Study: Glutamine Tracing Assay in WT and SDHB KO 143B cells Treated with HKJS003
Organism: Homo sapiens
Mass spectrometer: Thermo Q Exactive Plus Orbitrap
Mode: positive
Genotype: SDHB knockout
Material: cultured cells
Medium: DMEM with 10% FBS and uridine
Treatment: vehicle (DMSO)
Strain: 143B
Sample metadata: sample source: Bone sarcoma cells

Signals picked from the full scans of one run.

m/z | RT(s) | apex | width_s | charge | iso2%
832.240 | 269 | 3.3e4 | 7 | - | -
150.128 | 269 | 2.8e4 | 10 | - | -
338.123 | 269 | 2.6e4 | 14 | - | -
221.116 | 271 | 2.8e5 | 22 | - | -
246.114 | 271 | 2.2e5 | 20 | - | -
346.073 | 271 | 1.0e5 | 19 | - | -
280.056 | 271 | 9.9e4 | 26 | - | -
98.023 | 271 | 7.5e4 | 10 | - | -
453.188 | 271 | 6.7e4 | 27 | - | -
245.118 | 271 | 6.3e4 | 22 | - | -
160.097 | 271 | 5.9e4 | 35 | - | -
314.092 | 271 | 4.5e4 | 12 | - | -
113.048 | 271 | 4.2e4 | 17 | - | -
680.481 | 271 | 3.6e4 | 58 | - | -
446.218 | 271 | 3.0e4 | 10 | - | -
153.091 | 271 | 3.0e4 | 23 | - | -
258.074 | 272 | 4.3e5 | 27 | - | -
72.081 | 272 | 2.5e5 | 39 | - | -
483.193 | 272 | 2.0e5 | 20 | - | -
324.092 | 272 | 1.8e5 | 20 | - | -
354.120 | 272 | 1.8e5 | 33 | - | -
209.103 | 272 | 1.7e5 | 20 | - | -
174.113 | 272 | 1.0e5 | 20 | - | -
469.196 | 272 | 9.8e4 | 13 | - | -
265.176 | 272 | 4.9e4 | 13 | - | -
432.280 | 272 | 4.7e4 | 113 | - | -
113.060 | 272 | 3.6e4 | 19 | - | -
259.191 | 272 | 3.1e4 | 10 | - | -
106.066 | 272 | 3.1e4 | 13 | - | -
138.103 | 272 | 2.9e4 | 30 | - | -
156.113 | 272 | 2.9e4 | 16 | - | -
264.082 | 274 | 4.1e5 | 26 | 1 | -
461.211 | 274 | 3.5e5 | 16 | 1 | -
193.097 | 274 | 3.0e5 | 14 | - | -
137.059 | 274 | 2.6e5 | 14 | - | -
105.045 | 274 | 1.1e5 | 56 | - | -
447.214 | 274 | 1.1e5 | 17 | - | -
143.154 | 274 | 1.1e5 | 32 | - | -
492.272 | 274 | 9.2e4 | 12 | - | -
242.087 | 274 | 7.1e4 | 17 | - | -
283.114 | 274 | 6.7e4 | 16 | - | -
116.034 | 274 | 6.5e4 | 22 | - | -
160.043 | 274 | 6.2e4 | 37 | - | -
323.095 | 274 | 5.4e4 | 23 | - | -
242.111 | 274 | 5.3e4 | 17 | - | -
397.177 | 274 | 5.0e4 | 10 | - | -
298.096 | 274 | 4.3e4 | 25 | - | -
186.004 | 274 | 4.2e4 | 122 | - | -
139.988 | 274 | 3.9e4 | 35 | - | -
169.097 | 274 | 3.9e4 | 36 | - | -
227.164 | 274 | 3.5e4 | 7 | - | -
521.149 | 274 | 3.3e4 | 13 | - | -
200.128 | 274 | 3.1e4 | 25 | - | -
139.053 | 275 | 3.0e5 | 12 | - | -
140.050 | 275 | 1.2e5 | 13 | - | -
505.175 | 275 | 1.1e5 | 20 | - | -
309.127 | 275 | 7.3e4 | 24 | - | -
144.175 | 275 | 6.1e4 | 27 | - | -
304.074 | 275 | 5.2e4 | 23 | - | -
243.097 | 275 | 5.0e4 | 20 | - | -
195.138 | 275 | 4.6e4 | 38 | - | -
105.074 | 275 | 3.9e4 | 17 | - | -
222.149 | 275 | 3.6e4 | 35 | - | -
120.081 | 277 | 3.2e5 | 7 | - | -
369.149 | 277 | 9.2e4 | 26 | - | -
405.199 | 277 | 5.6e4 | 62 | - | -
499.167 | 277 | 4.5e4 | 12 | - | -
130.164 | 277 | 4.2e4 | 12 | - | -
590.273 | 277 | 3.2e4 | 9 | - | -
138.066 | 278 | 1.2e5 | 22 | - | -
180.077 | 278 | 9.5e4 | 23 | - | -
220.089 | 278 | 7.8e4 | 19 | - | -
156.102 | 278 | 7.4e4 | 32 | - | -
277.199 | 278 | 6.6e4 | 145 | - | -
72.045 | 278 | 5.3e4 | 14 | - | -
355.112 | 278 | 4.8e4 | 14 | - | -
165.114 | 278 | 4.4e4 | 27 | - | -
178.053 | 278 | 4.4e4 | 24 | - | -
160.076 | 278 | 4.2e4 | 13 | - | -
163.112 | 278 | 3.9e4 | 17 | - | -
186.149 | 278 | 3.5e4 | 39 | - | -
355.122 | 278 | 3.2e4 | 7 | - | -
313.366 | 278 | 2.9e4 | 9 | - | -
210.134 | 279 | 1.2e5 | 16 | - | -
182.106 | 279 | 4.9e4 | 12 | - | -
208.133 | 279 | 4.5e4 | 10 | - | -
150.092 | 279 | 3.8e4 | 81 | - | -
193.002 | 279 | 3.8e4 | 13 | - | -
219.077 | 279 | 3.6e4 | 10 | - | -
512.416 | 279 | 3.5e4 | 9 | - | -
83.061 | 281 | 5.4e5 | 13 | - | -
115.087 | 281 | 2.9e5 | 10 | - | -
114.062 | 281 | 1.8e5 | 14 | - | -
375.098 | 281 | 1.5e5 | 30 | - | -
220.145 | 281 | 9.4e4 | 20 | - | -
154.990 | 281 | 8.0e4 | 13 | - | -
475.170 | 281 | 6.8e4 | 22 | - | -
220.162 | 281 | 5.8e4 | 17 | - | -
101.116 | 281 | 4.3e4 | 62 | - | -
183.149 | 281 | 4.2e4 | 9 | - | -
